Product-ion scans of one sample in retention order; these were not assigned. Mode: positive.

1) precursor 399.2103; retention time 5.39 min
ProductMz|Relative intensity
399.2133|100
167.0336|13
156.1340|12
185.8872|11
116.9192|11
80.9477|11
397.2736|11
397.3274|10
267.1082|10
139.1491|9
388.2260|9
99.0636|8
339.1828|8
82.9404|7
360.9449|7
397.2256|7

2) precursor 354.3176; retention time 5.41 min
ProductMz|Relative intensity
331.3022|100
332.3023|49
313.2894|33
115.0576|16
77.0044|15
97.1014|13
117.0716|13
331.2604|12
295.2777|11
349.3112|11
143.0903|11
311.2765|9
313.2389|9
118.0722|8
113.0754|8
147.0679|8
263.2363|8
83.0191|8

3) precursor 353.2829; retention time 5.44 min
ProductMz|Relative intensity
353.2805|100
331.3016|67
349.1913|15
313.2943|15
332.3018|10
301.2550|9
209.0828|7
145.1062|7
129.0755|6
201.1675|6
329.3111|6
113.0693|5
295.3000|5
131.0872|5
311.2572|5
183.0408|5
349.9213|5
111.1138|5

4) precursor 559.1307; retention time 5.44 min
ProductMz|Relative intensity
559.1324|100
301.2130|100
302.2170|11
281.1724|8
224.0561|7
374.1005|7
556.5269|7
301.1761|7
337.2314|7
519.2617|6
207.0246|5
339.2566|5
357.0606|5
373.1096|4
287.9999|4
493.1194|4
283.0590|4
299.2538|4

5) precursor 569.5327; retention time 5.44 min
ProductMz|Relative intensity
569.5315|100
551.5172|4
566.5790|2
317.2560|2
552.5271|2
311.3133|2
553.5257|2
117.0548|2
567.4116|2
267.2477|2
282.2740|1
355.2207|1
299.2393|1
283.2759|1
413.2410|1
305.2776|1
351.2510|1
117.0330|1

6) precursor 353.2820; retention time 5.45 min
ProductMz|Relative intensity
331.3039|100
313.3011|35
332.3073|33
75.0272|27
112.0745|23
132.0838|18
293.1733|17
314.2976|16
83.0857|16
351.2526|15
79.0049|15
147.0800|14
303.2568|14
131.0860|13
99.0588|12
350.3188|12
97.0465|12
129.0728|12

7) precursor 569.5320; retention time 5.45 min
ProductMz|Relative intensity
569.5330|100
551.5272|7
552.5181|5
553.5132|2
566.5555|2
311.3125|2
282.2812|2
407.3214|2
566.3726|1
310.3196|1
317.2502|1
85.1016|1
328.3376|1
332.3165|1
339.1556|1
539.2523|1
123.1160|1
234.0782|1

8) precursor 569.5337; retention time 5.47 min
ProductMz|Relative intensity
569.5297|100
282.2736|10
310.3085|9
566.6012|9
314.7555|8
403.3643|8
309.3488|7
337.1686|7
155.1024|7
325.1626|6
329.3424|6
392.3666|6
567.2971|6
411.3217|6
552.5013|6
310.2788|6
551.5172|6
453.2826|5

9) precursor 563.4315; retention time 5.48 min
ProductMz|Relative intensity
563.4327|100
339.2488|81
282.2820|24
310.3070|20
281.2920|17
299.3046|15
327.3360|12
247.1611|12
300.3069|9
561.1547|8
561.3903|8
309.3287|7
501.3775|6
184.8920|5
500.4587|5
380.8419|5
337.2355|5
519.2598|5

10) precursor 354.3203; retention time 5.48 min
ProductMz|Relative intensity
331.3039|100
354.3237|53
75.0249|42
313.3000|39
295.2810|29
77.0045|21
296.2797|18
147.0795|17
79.0221|16
332.3048|16
129.0590|15
111.0560|13
184.2003|13
290.8895|13
311.2715|13
177.1316|12
115.0551|11
145.1040|11

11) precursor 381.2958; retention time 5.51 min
ProductMz|Relative intensity
381.3006|100
338.3394|29
200.9958|11
176.9908|9
224.1011|9
362.8072|8
163.1494|8
338.1452|8
256.0844|7
339.2212|7
282.2839|7
321.3543|7
379.1633|7
324.3300|6
332.1743|6
340.2825|6
271.1296|6
359.1870|5

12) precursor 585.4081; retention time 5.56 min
ProductMz|Relative intensity
564.4760|100
583.5471|89
228.9541|70
273.0820|66
283.2597|64
451.2361|62
386.1220|61
501.3611|61
107.9682|59
519.2615|59
317.2669|57
149.0897|55
547.4676|54
185.8920|50
261.9870|50
382.3020|50
583.3969|50
381.2982|48

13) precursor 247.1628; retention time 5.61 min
ProductMz|Relative intensity
124.0854|100
165.1164|16
125.0901|16
247.1619|13
148.0854|10
206.1368|10
221.1478|8

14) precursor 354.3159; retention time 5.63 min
ProductMz|Relative intensity
331.3028|100
313.2926|42
354.3129|37
127.0926|17
332.2975|17
147.0832|14
131.0915|12
314.2895|12
310.3080|11
107.9655|11
121.1001|8
160.1222|8
187.1496|8
123.0456|8
207.2114|8
119.0657|7
184.8863|7
102.0382|7

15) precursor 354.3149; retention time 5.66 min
ProductMz|Relative intensity
331.3004|100
354.3166|48
313.2967|38
332.2993|26
117.0730|24
349.3092|23
99.0595|22
127.0916|18
77.0041|17
95.0148|16
295.2834|16
296.2728|12
131.0873|11
253.2330|11
75.0238|11
85.0978|10
90.9692|10
79.0177|9

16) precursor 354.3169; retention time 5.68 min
ProductMz|Relative intensity
331.3012|100
354.3186|52
313.2927|46
131.0872|33
332.3022|26
77.0046|25
127.0926|17
295.2833|17
113.0769|11
314.2878|11
121.0658|11
286.2694|11
117.0707|10
349.3154|10
331.2563|10
141.1082|10
227.1759|8
107.0515|7

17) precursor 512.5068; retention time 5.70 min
ProductMz|Relative intensity
512.5002|100
283.2615|33
256.2573|16
140.1493|14
360.7578|13
184.9512|11
257.2695|11
384.2115|10
233.9500|9
223.9590|9
485.7736|9
509.3388|9
455.7036|9
135.1106|8
459.4144|8
274.0389|8
315.1816|8
372.7367|8

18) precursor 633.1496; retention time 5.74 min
ProductMz|Relative intensity
633.1498|100
357.0656|13
373.1048|8
223.0691|5
226.0579|5
301.0494|4
321.2509|4
387.2549|3
190.8955|3
355.0701|3
374.0969|3
235.1258|3
205.0408|3
332.0805|3
266.9906|3
476.1104|3
630.1755|3
203.0362|2

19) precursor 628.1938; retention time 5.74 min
ProductMz|Relative intensity
371.0983|100
355.0695|90
223.0609|55
356.0696|27
372.0979|23
224.0592|23
299.0626|22
445.1180|20
298.0905|19
285.0077|18
358.0795|18
226.0374|17
297.0818|17
446.1318|16
281.0540|16
225.0540|16
443.7374|16
357.0699|15

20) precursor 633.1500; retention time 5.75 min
ProductMz|Relative intensity
633.1508|100
357.0658|7
223.0613|6
371.1021|5
373.1018|4
358.0666|3
224.0632|3
300.0653|3
301.0566|2
375.0906|2
448.1237|2
285.0128|2
374.1024|2
355.0779|2
447.1159|2
359.0720|2
227.0377|2
372.1002|2

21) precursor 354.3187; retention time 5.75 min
ProductMz|Relative intensity
331.3045|100
313.2950|50
354.3228|19
147.0874|16
332.3009|16
295.2780|15
75.0253|14
127.0915|12
351.3141|12
129.0721|11
111.0606|10
99.0639|9
333.3099|9
140.0891|9
349.3073|7
131.0894|7
101.0410|6
117.0717|6

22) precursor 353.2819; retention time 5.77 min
ProductMz|Relative intensity
353.2816|100
331.2992|19
165.0937|6
319.1991|6
313.2865|6
121.0689|5
164.1113|5
83.0856|5
89.0400|5
332.3012|5
131.0847|5
113.0764|5
167.1805|5
169.0419|5
351.1458|4
123.0747|4
308.8960|4
77.0032|4

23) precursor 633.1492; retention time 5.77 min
ProductMz|Relative intensity
633.1529|100
332.1023|23
331.1090|19
343.1002|14
630.2437|11
373.0904|9
223.0629|9
306.1082|8
631.5397|7
631.3961|7
612.5055|5
268.9712|5
544.3372|5
273.1029|5
437.8480|5
631.2325|5
356.0597|5
181.0607|4

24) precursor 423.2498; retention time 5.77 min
ProductMz|Relative intensity
359.2094|100
377.2132|96
395.2319|70
360.2070|47
185.0064|43
400.2427|40
379.2130|39
397.2231|34
341.1943|32
181.0450|27
170.9953|25
381.3286|25
361.1753|24
203.0252|23
156.0165|21
201.0156|21
342.2122|21
239.0531|20

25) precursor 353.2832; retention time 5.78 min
ProductMz|Relative intensity
353.2813|100
331.3014|12
313.2874|5
295.2801|4
351.1734|4
75.0265|4
131.0880|4
100.0641|3
129.0686|3
252.9792|3
97.0980|3
185.1302|3
158.9673|3
127.0907|3
99.0621|2
308.2380|2
349.3102|2
235.1387|2

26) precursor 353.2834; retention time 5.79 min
ProductMz|Relative intensity
353.2795|100
331.3024|17
123.0392|6
265.1551|5
169.1821|4
170.1555|4
103.0530|4
159.1191|4
113.0761|4
126.0009|3
351.2567|3
313.2979|3
216.8741|3
249.1399|3
127.0882|3
351.1103|3
329.2790|3
351.1811|2

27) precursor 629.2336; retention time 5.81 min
ProductMz|Relative intensity
331.0998|100
629.2372|48
343.1012|33
332.1021|22
371.1038|6
303.0192|5
230.2400|4
513.1949|4
121.0110|4
138.9081|4
126.0775|4
411.1880|4
200.1204|4
268.1386|4
439.9168|4
627.4050|4
349.1297|3
568.9950|3

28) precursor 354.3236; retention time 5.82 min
ProductMz|Relative intensity
331.2998|100
313.2920|21
314.2862|14
332.3083|12
296.1685|8
295.2823|8
103.0547|8
127.0915|8
325.2052|8
220.9339|8
123.0405|7
147.0750|7
203.1040|7
85.1003|7
98.0574|7
102.0675|7
218.8650|7
352.1945|7

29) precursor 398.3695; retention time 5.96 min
ProductMz|Relative intensity
338.3422|100
321.3171|16
296.3015|11
338.9724|11
83.0828|10
117.9543|10
188.9053|9
125.0946|8
170.1532|7
212.2053|7
340.3464|7
225.0880|7
119.8934|6
341.0289|6
188.0332|6
230.9565|6
139.1105|6
189.0015|6

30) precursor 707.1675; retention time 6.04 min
ProductMz|Relative intensity
707.1708|100
644.0098|13
235.0885|10
559.5083|10
82.9451|8
147.0588|8
181.1639|8
403.3171|8
455.6701|8
500.6056|8
501.2572|7
381.9267|7
226.8728|7
337.1031|7
641.0495|7
686.4780|7
211.0194|6
371.0556|6

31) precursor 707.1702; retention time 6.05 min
ProductMz|Relative intensity
707.1700|100
373.1011|4
299.0826|2
375.0889|2
371.1070|2
431.0761|2
269.0011|2
357.0632|2
448.1164|2
360.0270|2
428.6695|2
430.0959|2
276.8521|1
647.6498|1
296.9986|1
341.0099|1
358.9362|1
373.2646|1

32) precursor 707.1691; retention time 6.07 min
ProductMz|Relative intensity
707.1681|100
371.1000|3
431.0787|2
447.1054|2
301.0620|1
446.1181|1
358.0688|1
299.0542|1
373.0968|1
374.0995|1
285.0103|1
297.0867|1
357.0631|1
446.0835|1
269.9995|1
459.5451|1
666.9968|1
445.1198|1

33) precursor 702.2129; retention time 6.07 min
ProductMz|Relative intensity
371.0972|100
445.1177|89
429.0848|85
355.0662|85
281.0509|50
356.0658|48
359.0219|45
372.1048|45
297.0808|41
223.0609|39
446.1165|38
357.0717|36
299.0586|36
300.0627|28
415.0319|23
224.0657|21
373.1066|21
285.0079|21

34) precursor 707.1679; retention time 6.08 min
ProductMz|Relative intensity
707.1712|100
374.1043|4
223.0660|3
359.0730|3
80.9476|3
640.7341|3
326.9929|2
136.0495|2
606.5610|2
145.1734|2
644.0077|2
654.2703|2
356.0648|2
696.2993|2
371.1223|2
536.9177|2
313.9747|2
373.1007|2

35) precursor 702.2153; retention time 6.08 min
ProductMz|Relative intensity
371.1029|100
355.0672|66
445.1221|56
429.0931|45
372.0957|40
560.5200|35
299.0552|34
341.0239|31
373.0981|31
699.4865|27
446.1230|24
658.8747|24
374.0889|22
432.7037|22
445.7363|22
356.0807|20
642.9619|20
281.0473|20

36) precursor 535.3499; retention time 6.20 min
ProductMz|Relative intensity
282.2778|100
299.3040|50
281.2908|36
283.2805|21
300.3092|5
489.8289|5
371.1580|4
301.3073|4
532.3903|4
269.1367|3
282.1382|3
283.8409|3
489.7966|3
532.5056|3
207.0100|3
337.3387|3
426.8066|3
488.8102|3

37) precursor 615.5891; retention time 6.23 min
ProductMz|Relative intensity
80.9484|100
449.9626|82
613.0695|82
363.7807|80
256.8353|76
99.1147|70
475.9924|70
378.8109|68
477.9857|68
383.7848|66
463.2275|66
300.7870|64
421.9651|64
468.0221|60
540.0096|60
352.7812|58
381.0763|58
571.5602|58

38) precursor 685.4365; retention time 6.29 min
ProductMz|Relative intensity
685.4425|100
284.8133|16
683.4311|14
344.9385|12
641.1912|11
277.7553|11
598.2096|11
229.0437|10
623.0505|10
539.0840|9
80.9476|9
323.1627|9
350.8138|9
514.2426|9
644.3509|9
223.8871|9
626.8984|9
647.0416|9

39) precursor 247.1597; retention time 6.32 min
ProductMz|Relative intensity
124.0851|100
247.1607|25
125.0882|17
206.1337|13
165.1109|11
148.0842|6
90.9764|5
119.9894|5
126.0876|5
212.8801|5
182.9652|5
189.1118|5
190.0544|4
123.8566|3

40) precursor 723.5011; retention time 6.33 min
ProductMz|Relative intensity
685.4395|100
686.4355|30
663.4496|16
607.3901|11
687.4510|8
551.3221|7
664.4651|6
608.4059|5
495.2612|5
552.3292|4
266.8502|4
721.4163|4
187.8216|4
282.9814|4
196.8681|3
124.0858|3
293.1291|3
686.8969|3

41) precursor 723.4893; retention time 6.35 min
ProductMz|Relative intensity
685.4352|100
686.4380|44
663.4588|28
664.4578|14
495.2592|10
607.3896|9
496.2662|9
552.3337|8
608.3887|7
551.3226|5
687.4438|4
383.1452|3
665.4819|3
569.0070|3

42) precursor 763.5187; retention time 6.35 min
ProductMz|Relative intensity
101.0708|100
592.4269|14
535.5510|13
413.1518|12
365.1338|11
595.1409|11
192.9393|11
342.7444|11
761.7289|11
223.8853|10
702.4069|10
301.1396|9
416.7766|9
102.0754|8
241.9289|8
554.1395|8
480.9629|8
399.1974|8

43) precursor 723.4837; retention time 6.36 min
ProductMz|Relative intensity
685.4360|100
686.4435|32
664.4521|14
607.3924|13
663.4603|12
551.3284|10
495.2624|8
608.3936|5
439.2069|4
552.3353|4
687.4392|4

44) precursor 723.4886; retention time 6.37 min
ProductMz|Relative intensity
685.4388|100
686.4427|33
663.4542|13
608.3937|11
495.2625|10
687.4419|8
664.4626|7
551.3318|7
607.3895|6
496.2638|4

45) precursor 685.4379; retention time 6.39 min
ProductMz|Relative intensity
685.4365|100
683.4241|1

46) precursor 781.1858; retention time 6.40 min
ProductMz|Relative intensity
781.1869|100
371.0903|11
607.3967|8
357.0600|7
223.0658|7
245.1332|7
116.0715|6
373.0959|6
597.0104|6
107.9631|6
305.1188|6
300.0601|6
295.0909|5
283.0503|5
665.7900|5
124.0853|5
225.0659|5
359.0381|5

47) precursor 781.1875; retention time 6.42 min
ProductMz|Relative intensity
781.1914|100
371.0968|12
372.0979|11
355.0692|10
373.0988|9
356.0645|8
299.0678|7
446.1147|7
430.0895|6
223.0614|5
357.0584|4
447.1180|4
284.8091|4
124.0871|3
451.7835|3
415.0450|3
663.4984|2
505.1019|2

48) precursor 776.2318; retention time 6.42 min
ProductMz|Relative intensity
371.0993|100
355.0696|96
356.0692|67
445.1191|47
372.1005|41
359.0264|36
299.0619|34
373.0974|29
357.0634|25
281.0495|25
429.0837|20
223.0588|18
285.0113|17
430.0871|17
300.0617|15
504.1001|15
358.0681|14
298.0778|14

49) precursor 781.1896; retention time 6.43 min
ProductMz|Relative intensity
781.1869|100
371.0980|7
373.1001|6
356.0660|6
355.0688|6
446.1266|4
372.0997|4
374.0962|4
431.0901|3
225.0437|3
448.1211|3
445.1286|3
429.0822|3
300.0609|3
358.0596|3
663.4611|3
286.0065|2
224.0602|2

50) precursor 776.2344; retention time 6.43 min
ProductMz|Relative intensity
371.1015|100
355.0682|75
223.0591|42
445.1217|41
356.0640|39
429.0867|34
281.0485|26
446.1182|23
373.0989|23
297.0913|22
285.0087|21
357.0655|20
372.0984|18
299.0559|17
266.9966|16
341.0124|13
431.0946|12
357.0960|11

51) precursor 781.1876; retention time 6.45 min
ProductMz|Relative intensity
781.1871|100
371.0979|8
281.0548|6
116.1041|5
429.0880|5
576.7735|4
446.1238|3
223.0656|3
357.0630|3
359.0270|3
505.1067|3
358.0681|3
362.7439|3
360.0299|3
503.9062|3
82.9469|3
397.7613|3
445.1186|3

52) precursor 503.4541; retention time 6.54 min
ProductMz|Relative intensity
503.4598|100
158.9598|21
309.1298|14
326.9757|12
312.1135|11
190.9005|11
80.9468|10
213.9805|10
225.1127|10
254.8209|10
276.8023|10
301.1691|10
296.0495|9
281.8231|9
329.8493|9
501.3856|9
333.2005|8
343.0229|8

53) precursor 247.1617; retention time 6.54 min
ProductMz|Relative intensity
124.0844|100
247.1644|12
165.1105|10
80.9473|10
162.9636|7
235.8928|6
206.1435|5
125.0885|5
117.9719|4
232.8760|4
194.8622|3

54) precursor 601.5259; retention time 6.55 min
ProductMz|Relative intensity
601.5282|100
320.9582|17
599.4720|14
489.2514|13
153.1306|12
267.0842|12
314.7746|11
414.7850|11
429.2282|11
407.9455|11
206.8994|10
369.7723|10
344.0567|10
384.7992|10
576.2766|10
215.0049|9
244.8432|9
148.9839|9

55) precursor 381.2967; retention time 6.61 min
ProductMz|Relative intensity
80.9468|100
338.3419|28
82.9421|26
190.9000|23
256.8215|23
81.0689|20
345.2316|18
198.1832|18
379.2516|18
356.2326|15
271.1489|14
205.0928|13
367.1232|13
365.2586|13
312.8016|12
322.2481|12
324.0922|12
379.2896|12

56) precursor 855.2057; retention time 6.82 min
ProductMz|Relative intensity
855.2094|100
355.0663|10
447.1190|8
431.0904|7
371.1038|7
446.1175|6
301.0594|6
372.1118|5
356.0731|4
448.1180|4
362.9240|4
372.1332|4
281.0472|4
223.0684|4
445.1174|4
520.7270|4
685.4409|4
200.8568|3

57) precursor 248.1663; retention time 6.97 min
ProductMz|Relative intensity
124.0855|100
80.9470|15
206.1369|13
125.0937|8
201.1052|4
231.0868|4
248.1683|4
80.9691|4
90.9755|4

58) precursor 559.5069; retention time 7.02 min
ProductMz|Relative intensity
330.8405|100
256.8207|83
156.0021|78
312.7798|64
161.9663|63
334.9352|63
240.0553|61
264.8447|59
359.2234|58
388.3691|56
284.8157|54
557.0956|53
148.9339|51
433.1220|51
165.0118|49
80.9470|47
82.9444|47
365.1264|47

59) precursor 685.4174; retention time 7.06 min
ProductMz|Relative intensity
190.0060|100
81.0964|83
569.4067|83
682.7407|83
300.9689|77
346.7905|74
515.0781|74
406.8812|64
552.2053|64
262.8575|60
389.9463|60
401.0630|58
294.9737|57
412.8503|53
478.9930|53
518.8976|53
573.5237|53
82.9452|51

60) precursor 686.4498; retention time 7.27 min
ProductMz|Relative intensity
374.7367|100
683.4512|83
196.8767|82
257.9539|76
456.9099|76
190.9716|74
107.9684|72
647.0283|72
487.1129|69
334.9190|67
490.9593|65
421.8032|63
397.0601|61
430.9930|61
651.2289|61
169.1254|57
272.9736|57
309.1540|57

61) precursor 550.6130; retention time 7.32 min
ProductMz|Relative intensity
90.9733|100
266.8545|96
298.3446|87
80.9477|73
228.8815|73
487.9302|71
196.1085|69
275.0549|69
512.1482|69
260.8405|67
486.8585|67
107.9644|65
380.9190|62
412.8474|62
181.0785|56
376.9283|56
206.8698|55
132.9848|53

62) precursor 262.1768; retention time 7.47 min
ProductMz|Relative intensity
262.1793|100
204.0090|7
205.1206|5
124.0881|5
217.1607|5
165.0898|4
202.1043|4
179.1113|4
139.9731|4
165.1125|3
133.0600|3
110.0551|3
124.1433|3

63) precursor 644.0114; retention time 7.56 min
ProductMz|Relative intensity
644.0060|100
380.8916|12
578.3221|12
614.6767|12
286.1918|12
512.6870|10
527.7216|10
150.9402|9
349.8583|9
222.0112|8
390.7939|8
383.8181|8
140.9230|7
214.9180|7
318.8764|7
251.9423|7
543.6643|7
514.0079|6

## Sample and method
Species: Homo sapiens
MS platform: maXis
Study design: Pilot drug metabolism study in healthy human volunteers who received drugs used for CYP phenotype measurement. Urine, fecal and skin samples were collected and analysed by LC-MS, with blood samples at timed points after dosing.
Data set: DrugMetabolism
